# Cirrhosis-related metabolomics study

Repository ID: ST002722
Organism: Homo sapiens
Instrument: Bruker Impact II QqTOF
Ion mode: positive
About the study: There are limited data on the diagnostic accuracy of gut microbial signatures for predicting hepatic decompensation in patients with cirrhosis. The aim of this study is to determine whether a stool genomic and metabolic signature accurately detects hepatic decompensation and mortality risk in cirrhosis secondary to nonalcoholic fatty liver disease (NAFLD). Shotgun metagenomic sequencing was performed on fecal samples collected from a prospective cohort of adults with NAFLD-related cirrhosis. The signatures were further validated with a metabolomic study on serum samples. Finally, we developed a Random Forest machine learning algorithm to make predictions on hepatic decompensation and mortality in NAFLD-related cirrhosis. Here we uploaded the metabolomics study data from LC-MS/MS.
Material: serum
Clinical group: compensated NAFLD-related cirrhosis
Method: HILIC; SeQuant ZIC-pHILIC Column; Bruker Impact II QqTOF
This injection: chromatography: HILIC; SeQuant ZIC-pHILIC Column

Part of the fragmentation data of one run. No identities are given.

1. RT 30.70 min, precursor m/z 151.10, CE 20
strong (>30%): 150.10

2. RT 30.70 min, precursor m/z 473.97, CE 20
strong (>30%): 464.96 473.96

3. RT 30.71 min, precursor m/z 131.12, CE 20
strong (>30%): 86.10

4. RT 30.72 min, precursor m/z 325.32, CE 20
strong (>30%): 311.30

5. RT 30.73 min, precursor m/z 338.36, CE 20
strong (>30%): 338.35

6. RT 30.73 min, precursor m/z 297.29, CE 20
strong (>30%): 81.07 95.09

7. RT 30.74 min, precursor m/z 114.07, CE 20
strong (>30%): 70.07 114.07

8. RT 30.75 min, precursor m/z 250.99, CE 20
strong (>30%): 196.97 223.98 242.00 250.99

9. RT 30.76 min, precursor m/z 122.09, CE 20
strong (>30%): 122.10

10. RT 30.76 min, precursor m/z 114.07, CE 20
strong (>30%): 70.07 114.07

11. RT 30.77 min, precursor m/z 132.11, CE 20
strong (>30%): 86.10

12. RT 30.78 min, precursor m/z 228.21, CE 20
strong (>30%): 67.06 81.07 95.09 109.11
medium (5-30%): 83.09

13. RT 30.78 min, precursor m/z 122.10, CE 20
strong (>30%): 122.10

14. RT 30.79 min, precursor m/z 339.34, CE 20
strong (>30%): 338.35

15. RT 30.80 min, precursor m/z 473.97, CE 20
strong (>30%): 464.97 473.97

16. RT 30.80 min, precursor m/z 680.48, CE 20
strong (>30%): 663.46 664.47
medium (5-30%): 607.40 665.47

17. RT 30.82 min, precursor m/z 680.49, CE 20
strong (>30%): 663.47 664.47
medium (5-30%): 607.40 665.48

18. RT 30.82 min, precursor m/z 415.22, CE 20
strong (>30%): 119.09

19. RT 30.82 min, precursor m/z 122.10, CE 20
strong (>30%): 122.10

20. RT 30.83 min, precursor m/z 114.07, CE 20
strong (>30%): 70.07 114.07

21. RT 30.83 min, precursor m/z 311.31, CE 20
strong (>30%): 91.06 297.28

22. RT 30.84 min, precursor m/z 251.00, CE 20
strong (>30%): 196.97 223.98 241.99 250.99

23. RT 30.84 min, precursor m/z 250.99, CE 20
strong (>30%): 196.97 223.98 241.99 251.00

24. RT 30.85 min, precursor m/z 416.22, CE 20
strong (>30%): 119.09

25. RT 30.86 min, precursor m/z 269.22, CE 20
strong (>30%): 223.98 242.00 250.99
medium (5-30%): 98.99 251.99

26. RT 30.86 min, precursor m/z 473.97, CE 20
strong (>30%): 464.97 473.97

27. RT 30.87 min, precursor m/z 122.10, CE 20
strong (>30%): 122.10

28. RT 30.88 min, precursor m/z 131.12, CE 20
strong (>30%): 86.10

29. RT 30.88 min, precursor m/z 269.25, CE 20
strong (>30%): 223.98 241.99 250.99
medium (5-30%): 251.99

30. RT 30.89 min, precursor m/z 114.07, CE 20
strong (>30%): 70.07 114.07

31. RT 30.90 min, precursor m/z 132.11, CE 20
strong (>30%): 86.10
medium (5-30%): 89.07

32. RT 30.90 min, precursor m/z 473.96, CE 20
strong (>30%): 464.97 473.97

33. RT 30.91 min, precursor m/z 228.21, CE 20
strong (>30%): 67.06 81.07 83.09 95.09 109.11

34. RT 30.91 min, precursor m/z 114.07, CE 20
strong (>30%): 70.07 114.07

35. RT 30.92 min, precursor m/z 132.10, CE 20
strong (>30%): 86.10

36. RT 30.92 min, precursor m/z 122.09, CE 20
strong (>30%): 122.10

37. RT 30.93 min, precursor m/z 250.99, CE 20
strong (>30%): 196.97 223.98 241.99 250.99

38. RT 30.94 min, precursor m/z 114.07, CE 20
strong (>30%): 70.07 114.07

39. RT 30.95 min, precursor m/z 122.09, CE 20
strong (>30%): 122.10

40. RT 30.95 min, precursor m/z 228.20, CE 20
strong (>30%): 67.06 81.07 95.09 109.11
medium (5-30%): 83.09 97.11

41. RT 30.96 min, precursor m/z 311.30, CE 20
strong (>30%): 91.06

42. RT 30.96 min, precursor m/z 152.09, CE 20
strong (>30%): 150.10

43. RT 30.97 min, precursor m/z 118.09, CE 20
strong (>30%): 72.08

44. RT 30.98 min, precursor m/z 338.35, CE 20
strong (>30%): 90.06 338.35

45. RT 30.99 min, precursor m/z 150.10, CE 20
strong (>30%): 150.10

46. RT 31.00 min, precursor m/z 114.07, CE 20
strong (>30%): 70.07 114.07

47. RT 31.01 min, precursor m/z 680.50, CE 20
strong (>30%): 663.47 664.47
medium (5-30%): 607.40 608.40 665.47

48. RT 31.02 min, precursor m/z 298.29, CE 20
strong (>30%): 71.09 95.09 283.27

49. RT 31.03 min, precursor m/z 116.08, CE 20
strong (>30%): 72.08
medium (5-30%): 70.07

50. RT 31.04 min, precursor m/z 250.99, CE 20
strong (>30%): 196.97 223.98 241.99 250.99

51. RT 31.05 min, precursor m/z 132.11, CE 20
strong (>30%): 86.10 89.07

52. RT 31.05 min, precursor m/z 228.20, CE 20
strong (>30%): 67.06 81.07 95.09 109.11
medium (5-30%): 123.12

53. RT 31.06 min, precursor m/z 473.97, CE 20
strong (>30%): 464.96 473.97

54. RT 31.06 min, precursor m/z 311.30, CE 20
strong (>30%): 91.06 95.09 297.29
medium (5-30%): 149.03

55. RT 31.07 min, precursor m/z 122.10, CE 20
strong (>30%): 122.10

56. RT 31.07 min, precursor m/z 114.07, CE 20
strong (>30%): 70.07 114.07

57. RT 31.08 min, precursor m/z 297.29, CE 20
strong (>30%): 283.27

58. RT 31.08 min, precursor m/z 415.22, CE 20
strong (>30%): 119.09

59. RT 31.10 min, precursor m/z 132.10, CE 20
strong (>30%): 86.10

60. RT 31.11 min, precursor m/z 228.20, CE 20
strong (>30%): 67.06 81.07 83.09 95.09 109.11

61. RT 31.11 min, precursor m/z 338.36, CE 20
strong (>30%): 90.06 338.35

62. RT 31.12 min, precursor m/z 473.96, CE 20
strong (>30%): 464.97 473.96

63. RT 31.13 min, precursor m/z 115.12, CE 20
strong (>30%): 70.07 72.09
